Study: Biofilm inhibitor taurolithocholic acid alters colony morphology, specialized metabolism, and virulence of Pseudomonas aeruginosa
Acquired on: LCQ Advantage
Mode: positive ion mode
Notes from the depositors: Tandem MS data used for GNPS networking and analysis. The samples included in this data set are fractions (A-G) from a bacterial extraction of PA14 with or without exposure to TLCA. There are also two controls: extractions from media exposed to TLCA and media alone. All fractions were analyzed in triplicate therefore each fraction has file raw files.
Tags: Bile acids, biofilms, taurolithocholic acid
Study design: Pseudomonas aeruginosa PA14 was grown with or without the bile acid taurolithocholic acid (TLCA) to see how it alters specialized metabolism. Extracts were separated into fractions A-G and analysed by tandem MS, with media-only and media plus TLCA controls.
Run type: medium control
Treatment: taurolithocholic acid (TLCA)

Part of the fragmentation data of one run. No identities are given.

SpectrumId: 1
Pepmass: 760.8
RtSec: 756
MZ: [298.5, 504.7, 300.5, 503.7, 430.8, 299.6, 428.8, 502.7, 359.2, 742.6, 360.3, 429.7, 282.4, 238.8, 283.7, 505.7, 358.0, 759.0, 354.9, 312.4, 284.7, 314.3, 280.9, 414.6, 356.9, 296.4, 301.4, 432.1, 536.6, 633.8, 712.5, 285.7]
intensity: [999, 938, 482, 386, 361, 344, 315, 255, 154, 151, 129, 113, 57, 55, 51, 49, 40, 40, 40, 39, 37, 37, 35, 34, 33, 30, 26, 24, 23, 22, 21, 21]

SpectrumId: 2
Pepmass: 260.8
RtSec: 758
MZ: [260.9, 242.7, 232.7, 224.7, 196.6, 135.8, 241.9, 240.0, 202.8, 200.7, 245.7, 184.1, 174.6, 180.7, 182.6, 243.9, 228.8, 216.0, 248.0]
intensity: [999, 370, 128, 68, 48, 47, 41, 20, 18, 17, 16, 13, 13, 12, 12, 11, 10, 10, 10]

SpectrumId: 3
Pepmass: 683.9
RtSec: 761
MZ: [428.8, 358.5, 357.8, 354.8, 298.5, 650.5, 356.9, 371.0, 428.2, 372.4, 386.6, 459.6, 284.8]
intensity: [999, 300, 134, 132, 65, 65, 54, 49, 36, 28, 24, 22, 20]

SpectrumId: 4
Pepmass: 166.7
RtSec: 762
MZ: [166.8, 148.7, 138.7, 124.6, 122.7, 148.1, 96.8, 106.6, 149.7, 120.6, 108.8, 110.9, 137.6, 83.8, 104.7, 130.9, 103.4, 119.6, 152.3]
intensity: [999, 410, 72, 56, 49, 45, 40, 34, 32, 29, 29, 25, 25, 17, 16, 16, 15, 14, 13]

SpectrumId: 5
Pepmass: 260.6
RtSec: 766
MZ: [260.9, 242.7, 224.7, 135.8, 182.7, 232.7, 241.8, 196.4, 245.5, 178.7, 180.8, 184.6, 146.9, 194.3, 200.7, 160.6, 215.4, 205.7, 175.8, 187.5, 94.7, 210.7, 227.8]
intensity: [999, 450, 130, 98, 79, 77, 61, 45, 22, 22, 21, 16, 16, 15, 15, 14, 14, 14, 13, 12, 11, 10, 9]

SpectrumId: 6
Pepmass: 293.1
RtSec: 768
MZ: [292.9, 275.0, 180.7, 148.6, 208.9, 252.2, 256.6, 100.4, 223.5, 278.6, 276.7, 279.6, 187.0, 219.7, 122.8, 257.9, 264.7, 171.0, 207.4, 229.7, 162.7, 234.8, 235.5, 247.1, 167.0, 275.8, 250.7, 266.0, 214.8, 216.3, 260.8]
intensity: [999, 431, 303, 298, 259, 178, 178, 153, 145, 139, 136, 115, 109, 103, 95, 83, 80, 74, 67, 67, 63, 61, 58, 53, 52, 52, 50, 47, 46, 42, 33]

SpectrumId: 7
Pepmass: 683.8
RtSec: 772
MZ: [428.7, 358.5, 354.8, 357.9, 284.5, 268.6, 342.8, 341.8, 460.4, 325.0, 378.5, 372.3, 294.9]
intensity: [999, 434, 117, 104, 70, 45, 41, 34, 33, 33, 29, 28, 20]

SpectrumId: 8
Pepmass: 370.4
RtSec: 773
MZ: [370.0, 352.8, 354.7, 270.5, 355.6, 344.4, 156.2, 343.5, 338.0, 324.6, 334.5, 159.8, 245.3, 351.6, 333.7, 293.3, 226.6, 241.6, 335.1, 236.9, 298.6, 308.5, 318.3, 184.8, 341.8, 341.0]
intensity: [999, 785, 537, 220, 158, 127, 122, 114, 85, 85, 70, 64, 64, 63, 62, 59, 55, 49, 47, 46, 46, 43, 36, 35, 25, 22]

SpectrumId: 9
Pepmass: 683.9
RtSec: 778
MZ: [428.8, 358.2, 354.7, 298.5, 372.6, 238.4, 459.8, 224.4, 284.5, 444.8, 562.4, 266.7]
intensity: [999, 358, 147, 111, 61, 34, 33, 31, 29, 24, 23, 22]

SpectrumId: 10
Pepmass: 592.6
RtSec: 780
MZ: [518.1, 479.6, 466.7, 372.6, 364.5, 527.3, 478.6, 491.5, 575.2, 403.5, 515.7, 465.6, 549.1]
intensity: [999, 875, 588, 588, 485, 361, 256, 222, 220, 217, 191, 128, 98]

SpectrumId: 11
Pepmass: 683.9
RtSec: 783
MZ: [428.7, 358.5, 354.6, 683.8, 372.4, 446.2, 444.7, 282.6, 356.7, 238.4, 298.4, 342.6]
intensity: [999, 352, 142, 75, 74, 71, 44, 39, 33, 33, 27, 26]

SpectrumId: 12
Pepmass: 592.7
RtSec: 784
MZ: [593.1, 404.0, 566.4, 358.3, 514.8, 419.0, 538.4, 282.0, 488.4, 574.4, 562.2, 369.0, 507.5]
intensity: [999, 659, 504, 466, 416, 351, 226, 189, 164, 139, 110, 77, 70]

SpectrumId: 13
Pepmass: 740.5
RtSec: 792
MZ: [510.9, 502.9, 459.5, 582.2, 401.6, 609.7, 625.2, 694.7, 712.8]
intensity: [999, 682, 604, 582, 481, 380, 339, 333, 290]

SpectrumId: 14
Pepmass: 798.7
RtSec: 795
MZ: [738.8, 738.0, 752.6, 591.0, 574.7, 515.6, 589.9, 559.9, 706.7, 612.9, 459.0, 675.9, 516.9, 384.6, 691.9, 232.5, 780.2, 718.2]
intensity: [999, 911, 897, 729, 728, 550, 522, 521, 479, 468, 414, 376, 366, 285, 278, 276, 241, 231]

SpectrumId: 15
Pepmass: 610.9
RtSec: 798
MZ: [354.8, 355.8, 370.8, 592.6, 386.4, 372.6, 298.3, 371.9, 576.7, 610.8, 299.5, 609.1, 284.5, 238.6]
intensity: [999, 323, 149, 110, 85, 73, 69, 68, 60, 60, 54, 51, 38, 35]

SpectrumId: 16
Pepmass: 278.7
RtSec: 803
MZ: [204.5, 166.6, 260.8, 278.9, 148.9, 259.7, 250.7, 201.7, 215.1, 246.9, 114.4, 264.6, 157.7, 173.6, 232.2, 85.8, 195.6, 112.7, 220.4, 167.6, 101.8, 193.0, 123.7, 218.8, 233.0, 162.8]
intensity: [999, 810, 554, 480, 359, 139, 113, 88, 61, 54, 53, 52, 49, 47, 44, 42, 41, 40, 37, 34, 32, 29, 29, 25, 21, 21]

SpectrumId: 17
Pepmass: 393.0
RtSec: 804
MZ: [279.6, 148.9, 278.6, 149.9, 261.4, 260.4, 166.6, 280.6, 167.7, 150.8, 112.5, 259.5, 262.5, 168.7, 392.8, 181.5, 113.5, 162.6, 374.8, 254.1, 163.9, 256.5]
intensity: [999, 787, 660, 590, 519, 401, 351, 332, 268, 184, 111, 81, 78, 59, 54, 53, 47, 37, 28, 27, 24, 22]

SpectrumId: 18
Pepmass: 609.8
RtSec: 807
MZ: [354.8, 284.6, 298.5, 386.5, 238.5, 370.7, 576.7, 609.8, 372.0, 372.7, 268.9]
intensity: [999, 154, 130, 82, 64, 62, 54, 40, 38, 32, 29]

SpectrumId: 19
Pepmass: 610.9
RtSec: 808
MZ: [354.8, 355.8, 298.5, 372.4, 610.8, 592.6, 386.8, 370.9, 385.8, 284.6, 238.5, 577.8, 373.1, 285.6, 576.5, 609.2, 387.5, 299.5, 371.6, 415.7, 268.8, 414.7]
intensity: [999, 463, 189, 170, 110, 74, 68, 63, 58, 56, 42, 40, 40, 40, 39, 34, 34, 34, 31, 26, 22, 22]

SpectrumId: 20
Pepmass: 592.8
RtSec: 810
MZ: [592.6, 435.9, 516.9, 397.1, 403.4, 586.6, 564.0, 546.7, 570.7, 559.8, 479.4, 465.2, 477.0]
intensity: [999, 954, 787, 763, 613, 481, 476, 467, 452, 274, 269, 195, 184]

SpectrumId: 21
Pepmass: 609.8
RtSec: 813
MZ: [354.8, 284.6, 298.5, 238.6, 386.5, 370.7, 372.4, 576.7, 385.9, 609.7, 268.9, 282.7]
intensity: [999, 178, 137, 73, 69, 66, 66, 44, 42, 35, 27, 23]

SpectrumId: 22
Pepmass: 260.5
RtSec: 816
MZ: [260.9, 242.7, 232.8, 135.8, 196.5, 224.8, 242.1, 182.5, 245.3, 168.8, 215.6, 206.9, 184.5, 174.7, 241.3, 154.9, 214.7, 243.8, 112.5, 210.5, 223.9]
intensity: [999, 550, 117, 107, 99, 97, 92, 84, 57, 40, 36, 29, 25, 25, 24, 17, 17, 17, 13, 13, 12]

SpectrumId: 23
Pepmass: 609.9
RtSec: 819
MZ: [354.8, 284.6, 298.6, 386.5, 609.7, 370.6, 372.4, 238.5, 576.7, 268.8, 488.5]
intensity: [999, 147, 123, 102, 94, 85, 82, 80, 31, 26, 23]

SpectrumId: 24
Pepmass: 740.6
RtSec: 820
MZ: [615.9, 582.0, 724.1, 604.0, 708.5, 551.8, 446.9, 479.4, 578.2, 702.5]
intensity: [999, 984, 549, 484, 289, 285, 272, 264, 247, 145]

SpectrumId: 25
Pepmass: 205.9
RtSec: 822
MZ: [205.9, 187.6, 188.6, 191.4, 164.9, 160.8, 169.7, 186.8, 163.8, 148.1]
intensity: [999, 137, 112, 27, 17, 15, 15, 13, 10, 6]

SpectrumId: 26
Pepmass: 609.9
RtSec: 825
MZ: [354.8, 298.5, 284.7, 386.2, 370.6, 372.3, 238.4, 576.8, 609.9, 592.6, 268.8]
intensity: [999, 159, 144, 138, 83, 63, 49, 45, 34, 22, 22]

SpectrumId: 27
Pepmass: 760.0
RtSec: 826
MZ: [298.5, 503.7, 299.7, 502.7, 428.7, 504.8, 429.8, 358.5, 300.6, 741.6, 359.5, 360.5, 430.8, 415.7, 296.9, 266.7, 281.0, 356.0, 357.7, 268.8, 354.7, 281.8, 284.5, 519.5, 267.7, 282.6, 414.7, 283.6, 344.1, 672.0, 402.0, 445.7, 501.6, 312.2, 740.9]
intensity: [999, 616, 464, 325, 295, 235, 217, 145, 139, 117, 112, 103, 82, 54, 54, 49, 48, 47, 47, 45, 45, 41, 41, 37, 33, 32, 31, 29, 29, 27, 27, 27, 26, 23, 20]

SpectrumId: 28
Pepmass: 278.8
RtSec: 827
MZ: [204.6, 278.9, 166.5, 148.8, 260.8, 269.8, 222.4, 164.6, 236.7, 200.7, 276.5, 220.6, 232.8, 212.6, 151.4, 140.2, 228.0, 209.6, 225.4, 228.8, 175.9, 146.5, 203.1, 217.1, 214.8, 264.6]
intensity: [999, 473, 383, 282, 217, 122, 85, 71, 49, 46, 44, 39, 36, 35, 34, 33, 32, 31, 30, 29, 29, 25, 24, 22, 22, 20]

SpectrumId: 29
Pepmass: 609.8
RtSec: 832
MZ: [354.8, 284.6, 298.6, 386.4, 370.8, 238.5, 372.6, 609.8, 372.0, 592.6, 576.6, 268.9, 414.7]
intensity: [999, 177, 156, 115, 79, 72, 52, 41, 40, 34, 33, 28, 21]

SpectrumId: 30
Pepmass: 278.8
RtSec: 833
MZ: [204.6, 166.6, 260.7, 148.8, 278.9, 250.8, 141.2, 203.7, 218.8, 248.8, 246.8, 209.6, 266.8, 182.8, 245.5, 91.9, 233.3, 220.2, 263.5, 217.7, 181.7, 164.2, 85.8, 250.0, 190.8, 157.6, 228.3]
intensity: [999, 600, 459, 409, 408, 206, 110, 83, 71, 68, 65, 57, 56, 55, 45, 44, 41, 39, 36, 35, 33, 32, 31, 27, 24, 24, 23]

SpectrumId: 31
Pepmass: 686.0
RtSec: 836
MZ: [429.8, 428.8, 430.8, 358.5, 359.5, 360.5, 354.7, 355.8, 445.9, 460.2, 387.6, 356.8, 462.5, 667.7, 444.7, 461.5]
intensity: [999, 837, 484, 227, 151, 120, 84, 84, 52, 52, 42, 36, 33, 32, 27, 27]

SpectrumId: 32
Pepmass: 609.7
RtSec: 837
MZ: [354.7, 284.6, 298.5, 386.4, 238.5, 370.7, 576.6, 372.4, 488.7, 609.8, 266.8, 268.8, 282.5]
intensity: [999, 156, 138, 97, 57, 57, 43, 40, 34, 31, 24, 23, 21]

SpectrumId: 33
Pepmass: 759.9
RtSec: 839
MZ: [298.5, 503.7, 299.5, 502.8, 429.8, 428.7, 504.7, 300.5, 358.5, 359.6, 535.3, 266.8, 741.6, 282.0, 280.9, 740.7, 430.8, 354.7, 267.8, 415.7, 519.9, 759.9, 283.1, 312.6, 534.5, 414.7]
intensity: [999, 605, 368, 301, 258, 204, 199, 141, 102, 91, 66, 60, 50, 47, 45, 39, 37, 35, 31, 30, 27, 26, 25, 21, 21, 21]

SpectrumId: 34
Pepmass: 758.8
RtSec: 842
MZ: [298.5, 502.7, 428.7, 358.4, 299.6, 503.7, 297.5, 740.5, 312.4, 280.8, 430.0, 354.9, 282.4, 266.8, 414.7, 238.9, 444.8, 518.7, 268.9, 284.5, 359.4]
intensity: [999, 626, 408, 148, 115, 97, 86, 72, 70, 70, 69, 65, 47, 45, 43, 34, 29, 24, 21, 20, 20]

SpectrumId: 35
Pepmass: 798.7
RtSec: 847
MZ: [738.8, 740.8, 737.8, 779.7, 650.1, 766.1, 590.1, 475.9, 458.5, 781.1, 575.2, 442.6, 722.9, 656.5, 528.5, 722.0, 570.0, 762.0, 599.8, 517.0, 443.5, 767.3, 612.7]
intensity: [999, 672, 410, 344, 330, 324, 272, 260, 259, 242, 228, 227, 226, 213, 200, 192, 190, 146, 128, 128, 123, 117, 99]

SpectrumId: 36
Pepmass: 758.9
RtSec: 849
MZ: [298.5, 502.7, 428.8, 358.5, 503.7, 299.5, 312.6, 280.7, 359.5, 282.5, 354.6, 266.8, 429.8, 740.5, 297.4, 296.8, 357.9, 342.0]
intensity: [999, 920, 407, 179, 143, 116, 71, 61, 58, 58, 46, 45, 45, 43, 31, 28, 27, 25]

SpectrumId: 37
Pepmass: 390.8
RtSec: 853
MZ: [148.9, 278.6, 166.6, 260.4, 112.6, 259.6, 180.4, 148.2, 277.7]
intensity: [999, 732, 439, 154, 36, 34, 25, 22, 22]

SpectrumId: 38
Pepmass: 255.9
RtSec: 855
MZ: [255.9, 236.8, 196.7, 253.9, 218.7, 228.0, 238.8, 237.8, 223.8, 226.8, 138.7, 148.9, 194.8, 123.0, 208.9, 220.9, 210.3, 167.9, 200.7, 209.6, 235.2, 168.7, 222.7, 198.9, 169.9, 163.8, 120.8, 98.6, 178.5, 229.1, 140.7, 195.7, 165.3, 146.9, 176.8, 129.9]
intensity: [999, 733, 401, 343, 314, 256, 249, 231, 218, 147, 137, 125, 118, 105, 98, 95, 90, 90, 85, 77, 77, 75, 66, 66, 64, 62, 58, 57, 51, 49, 43, 42, 37, 37, 34, 33]

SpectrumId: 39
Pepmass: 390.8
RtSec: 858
MZ: [148.9, 278.7, 166.6, 260.5, 277.9, 259.9, 112.4, 180.6]
intensity: [999, 754, 613, 141, 49, 46, 39, 27]

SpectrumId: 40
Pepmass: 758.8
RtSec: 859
MZ: [298.5, 502.7, 428.8, 358.5, 503.8, 297.8, 312.5, 354.8, 299.5, 414.7, 282.6, 342.5, 281.0, 740.8, 266.6, 268.9, 359.3, 740.1, 429.7, 357.9, 444.5, 284.7, 357.1, 653.0, 355.8, 502.0, 460.4, 520.3]
intensity: [999, 759, 362, 125, 100, 79, 75, 73, 71, 61, 56, 48, 45, 44, 39, 34, 32, 32, 31, 30, 28, 26, 24, 23, 23, 22, 22, 20]
